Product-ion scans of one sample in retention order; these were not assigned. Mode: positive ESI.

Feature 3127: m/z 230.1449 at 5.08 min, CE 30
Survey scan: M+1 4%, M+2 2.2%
117.0853 / 100%
114.0665 / 98%
215.0944 / 2%

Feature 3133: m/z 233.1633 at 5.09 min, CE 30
117.0853 / 100%

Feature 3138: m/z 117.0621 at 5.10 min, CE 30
89.0903 / 100%
107.1011 / 16%
75.0634 / 16%

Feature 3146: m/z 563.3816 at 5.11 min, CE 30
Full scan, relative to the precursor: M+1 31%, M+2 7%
114.0664 / 100%

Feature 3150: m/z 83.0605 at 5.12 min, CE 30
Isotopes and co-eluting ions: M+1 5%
83.0605 / 100%
56.0499 / 2%

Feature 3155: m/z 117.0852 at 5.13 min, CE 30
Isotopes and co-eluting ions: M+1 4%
117.0853 / 100%
89.0903 / 11%
107.1008 / 1%
75.0633 / 1%

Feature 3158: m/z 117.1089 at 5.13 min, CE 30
89.0903 / 100%
107.1010 / 13%
75.0634 / 12%

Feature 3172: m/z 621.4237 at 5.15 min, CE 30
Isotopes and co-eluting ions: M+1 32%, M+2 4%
114.0665 / 100%

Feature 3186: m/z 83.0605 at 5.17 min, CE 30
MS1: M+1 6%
83.0606 / 100%
56.0499 / 2%

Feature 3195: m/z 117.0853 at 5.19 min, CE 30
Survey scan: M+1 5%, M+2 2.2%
117.0853 / 100%
89.0904 / 7%
107.1008 / 1%
75.0631 / 1%

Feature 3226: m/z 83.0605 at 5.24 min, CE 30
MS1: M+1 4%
83.0605 / 100%
56.0499 / 2%

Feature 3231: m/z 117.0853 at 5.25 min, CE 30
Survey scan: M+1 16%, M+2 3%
117.0853 / 100%
89.0904 / 8%
107.1009 / 2%
75.0635 / 1%
80.9357 / 1%

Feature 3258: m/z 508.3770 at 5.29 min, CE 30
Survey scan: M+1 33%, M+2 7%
59.0607 / 100%
454.3337 / 6%
379.3026 / 2%

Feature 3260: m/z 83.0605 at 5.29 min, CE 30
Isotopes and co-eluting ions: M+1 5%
83.0605 / 100%
56.0498 / 2%

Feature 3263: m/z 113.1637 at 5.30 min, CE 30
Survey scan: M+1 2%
96.0810 / 100%
70.0652 / 92%

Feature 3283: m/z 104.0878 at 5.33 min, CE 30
60.0811 / 100%
58.0655 / 8%
59.0732 / 3%

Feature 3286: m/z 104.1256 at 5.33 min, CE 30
60.0811 / 100%
58.0655 / 8%
104.1279 / 3%
59.0733 / 3%

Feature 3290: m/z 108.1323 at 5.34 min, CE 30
108.1323 / 100%
60.0811 / 11%
61.0874 / 6%
58.0654 / 2%

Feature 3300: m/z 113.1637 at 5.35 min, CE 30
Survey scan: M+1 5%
113.1637 / 100%
69.1375 / 26%

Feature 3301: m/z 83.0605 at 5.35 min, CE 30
83.0605 / 100%
56.0499 / 2%

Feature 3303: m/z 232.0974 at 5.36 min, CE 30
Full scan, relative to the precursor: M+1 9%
232.0974 / 100%
58.0219 / 1%
215.0919 / 1%
159.0307 / 1%
58.0256 / 1%
188.0711 / 1%

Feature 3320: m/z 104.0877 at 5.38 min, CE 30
60.0811 / 100%
58.0655 / 9%
59.0733 / 2%

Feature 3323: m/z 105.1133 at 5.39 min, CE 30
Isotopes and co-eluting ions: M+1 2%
105.1107 / 100%
61.0844 / 15%
60.0811 / 10%
59.0688 / 1%
58.0656 / 1%

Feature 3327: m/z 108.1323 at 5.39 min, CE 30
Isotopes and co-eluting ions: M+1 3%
108.1323 / 100%
60.0811 / 11%
61.0873 / 6%
58.0655 / 2%
59.0732 / 1%

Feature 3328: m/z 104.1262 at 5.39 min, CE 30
60.0811 / 100%
58.0654 / 10%
59.0733 / 3%
104.1288 / 3%

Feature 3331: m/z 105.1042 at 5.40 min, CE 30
61.0844 / 100%
60.0811 / 71%
59.0689 / 7%
58.0654 / 7%

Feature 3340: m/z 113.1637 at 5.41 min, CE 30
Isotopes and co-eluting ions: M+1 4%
96.0809 / 100%
91.9155 / 64%
53.9470 / 62%
67.0095 / 61%
70.0655 / 55%

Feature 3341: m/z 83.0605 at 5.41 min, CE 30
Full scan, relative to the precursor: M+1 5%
83.0605 / 100%
56.0498 / 2%

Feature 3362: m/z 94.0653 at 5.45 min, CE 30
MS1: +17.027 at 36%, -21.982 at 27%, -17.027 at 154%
94.0654 / 100%
94.0401 / 1%
93.0573 / 1%

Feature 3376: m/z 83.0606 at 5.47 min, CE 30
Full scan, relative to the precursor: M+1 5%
83.0605 / 100%
56.0499 / 2%

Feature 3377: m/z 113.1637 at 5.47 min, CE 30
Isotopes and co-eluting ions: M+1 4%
96.0808 / 100%
70.0653 / 97%

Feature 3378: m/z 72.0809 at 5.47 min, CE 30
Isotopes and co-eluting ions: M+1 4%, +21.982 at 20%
72.0809 / 100%
55.0547 / 1%

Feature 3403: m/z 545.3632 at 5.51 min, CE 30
184.0738 / 100%
464.2841 / 89%
185.0775 / 22%
545.3570 / 16%
86.0965 / 10%
339.2687 / 9%
126.0226 / 7%
527.3559 / 5%
201.1649 / 5%
208.0648 / 4%
482.2962 / 4%
104.1074 / 4%
215.1803 / 4%
125.0001 / 4%

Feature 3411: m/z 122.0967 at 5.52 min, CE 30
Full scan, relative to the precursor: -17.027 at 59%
122.0967 / 100%
79.0543 / 1%

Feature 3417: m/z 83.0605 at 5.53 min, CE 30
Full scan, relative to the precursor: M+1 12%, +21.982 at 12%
83.0606 / 100%
56.0499 / 2%

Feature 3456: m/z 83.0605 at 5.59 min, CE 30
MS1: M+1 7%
83.0605 / 100%
56.0499 / 2%

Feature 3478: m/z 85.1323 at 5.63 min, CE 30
68.1297 / 100%
66.1156 / 48%
85.1324 / 48%

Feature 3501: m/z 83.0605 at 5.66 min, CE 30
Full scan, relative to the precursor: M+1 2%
83.0605 / 100%
56.0498 / 2%

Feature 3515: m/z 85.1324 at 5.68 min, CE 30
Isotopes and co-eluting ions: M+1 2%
68.1297 / 100%
85.1324 / 48%
66.1156 / 47%

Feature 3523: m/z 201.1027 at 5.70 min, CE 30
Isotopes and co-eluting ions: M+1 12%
201.1028 / 100%
130.0867 / 2%

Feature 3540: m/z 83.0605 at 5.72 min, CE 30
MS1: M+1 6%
83.0606 / 100%
56.0499 / 2%

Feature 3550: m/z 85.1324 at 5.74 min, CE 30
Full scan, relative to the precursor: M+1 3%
68.1297 / 100%
66.1156 / 46%
85.1324 / 45%

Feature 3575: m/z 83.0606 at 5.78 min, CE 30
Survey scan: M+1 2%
83.0606 / 100%
56.0499 / 2%

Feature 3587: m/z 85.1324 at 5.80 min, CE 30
57.0341 / 100%

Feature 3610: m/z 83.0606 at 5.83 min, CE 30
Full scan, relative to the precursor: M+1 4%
83.0606 / 100%
56.0499 / 2%

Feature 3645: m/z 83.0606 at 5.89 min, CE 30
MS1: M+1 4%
83.0605 / 100%
56.0499 / 2%

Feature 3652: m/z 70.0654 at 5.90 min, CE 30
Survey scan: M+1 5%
70.0653 / 100%
68.0495 / 2%

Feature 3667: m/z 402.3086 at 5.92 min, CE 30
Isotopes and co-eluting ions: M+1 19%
59.0607 / 100%
86.0964 / 3%
227.1765 / 3%
199.1817 / 3%

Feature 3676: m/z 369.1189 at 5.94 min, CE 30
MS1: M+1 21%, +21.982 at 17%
177.0551 / 100%
145.0288 / 21%

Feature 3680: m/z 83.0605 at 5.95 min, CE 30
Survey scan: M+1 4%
83.0605 / 100%
56.0498 / 2%

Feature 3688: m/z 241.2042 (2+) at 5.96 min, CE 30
58.0655 / 100%
241.2043 / 64%
342.2648 / 63%
123.1172 / 32%
81.0702 / 13%
140.1436 / 8%
84.0808 / 7%
343.2667 / 7%

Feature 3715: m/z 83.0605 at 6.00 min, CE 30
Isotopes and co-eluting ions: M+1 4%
83.0605 / 100%
56.0498 / 2%

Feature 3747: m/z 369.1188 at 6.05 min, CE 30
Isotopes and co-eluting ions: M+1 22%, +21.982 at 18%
177.0551 / 100%
145.0288 / 21%

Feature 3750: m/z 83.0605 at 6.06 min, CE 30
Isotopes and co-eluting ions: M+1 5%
83.0605 / 100%
56.0499 / 2%

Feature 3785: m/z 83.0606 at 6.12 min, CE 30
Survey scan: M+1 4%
83.0606 / 100%
56.0499 / 2%

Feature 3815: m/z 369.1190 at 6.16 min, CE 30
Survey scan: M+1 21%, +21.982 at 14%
177.0551 / 100%
145.0288 / 18%

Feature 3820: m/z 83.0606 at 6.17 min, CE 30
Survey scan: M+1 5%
83.0606 / 100%
56.0499 / 2%

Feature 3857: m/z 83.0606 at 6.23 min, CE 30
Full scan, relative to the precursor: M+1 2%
83.0606 / 100%
56.0499 / 2%

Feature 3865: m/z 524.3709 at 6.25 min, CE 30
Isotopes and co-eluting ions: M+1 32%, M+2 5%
59.0607 / 100%

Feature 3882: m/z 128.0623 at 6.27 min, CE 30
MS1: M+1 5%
128.0624 / 100%
54.9202 / 1%

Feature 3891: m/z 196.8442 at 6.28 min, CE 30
155.0860 / 100%
182.1089 / 94%
169.1018 / 78%
156.0936 / 11%

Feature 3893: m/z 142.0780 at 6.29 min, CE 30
142.0783 / 100%
86.0970 / 7%
96.0532 / 7%
106.0480 / 1%
54.0425 / 1%

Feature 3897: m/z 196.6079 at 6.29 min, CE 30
95.0856 / 100%
84.0447 / 91%
81.0701 / 78%

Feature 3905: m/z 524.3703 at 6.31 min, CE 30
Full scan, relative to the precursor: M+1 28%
59.0607 / 100%

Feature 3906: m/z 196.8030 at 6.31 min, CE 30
84.0447 / 100%
155.0858 / 97%
169.1017 / 93%
182.1100 / 92%
81.0700 / 73%
95.0856 / 55%

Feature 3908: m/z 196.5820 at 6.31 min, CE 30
95.0857 / 100%
84.0446 / 95%
81.0701 / 77%

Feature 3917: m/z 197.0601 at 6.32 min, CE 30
169.1014 / 100%
182.1089 / 92%
84.0447 / 85%
155.0857 / 77%

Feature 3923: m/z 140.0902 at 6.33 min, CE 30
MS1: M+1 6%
140.0901 / 100%
97.0842 / 7%
113.0792 / 3%
96.0446 / 2%

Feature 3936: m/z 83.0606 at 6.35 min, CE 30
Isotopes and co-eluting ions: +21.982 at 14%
83.0606 / 100%
56.0500 / 2%

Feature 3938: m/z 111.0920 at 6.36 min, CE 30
111.0920 / 100%
70.0654 / 23%

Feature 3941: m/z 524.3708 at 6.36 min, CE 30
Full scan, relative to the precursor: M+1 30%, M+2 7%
59.0607 / 100%

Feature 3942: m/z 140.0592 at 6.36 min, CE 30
97.0842 / 100%
113.0793 / 28%

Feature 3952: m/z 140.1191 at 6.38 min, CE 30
97.0842 / 100%
113.0792 / 31%
140.1159 / 13%
95.0687 / 7%

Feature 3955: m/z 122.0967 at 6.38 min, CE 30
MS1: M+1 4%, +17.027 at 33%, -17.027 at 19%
122.0967 / 100%
79.0544 / 1%

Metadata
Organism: Homo sapiens
Acquired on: Thermo Q Exactive Plus Orbitrap
Sample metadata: material: jejunum lumen supernatant; method: HILIC, positive mode; time: time point 10; factor: Time point 10
Project: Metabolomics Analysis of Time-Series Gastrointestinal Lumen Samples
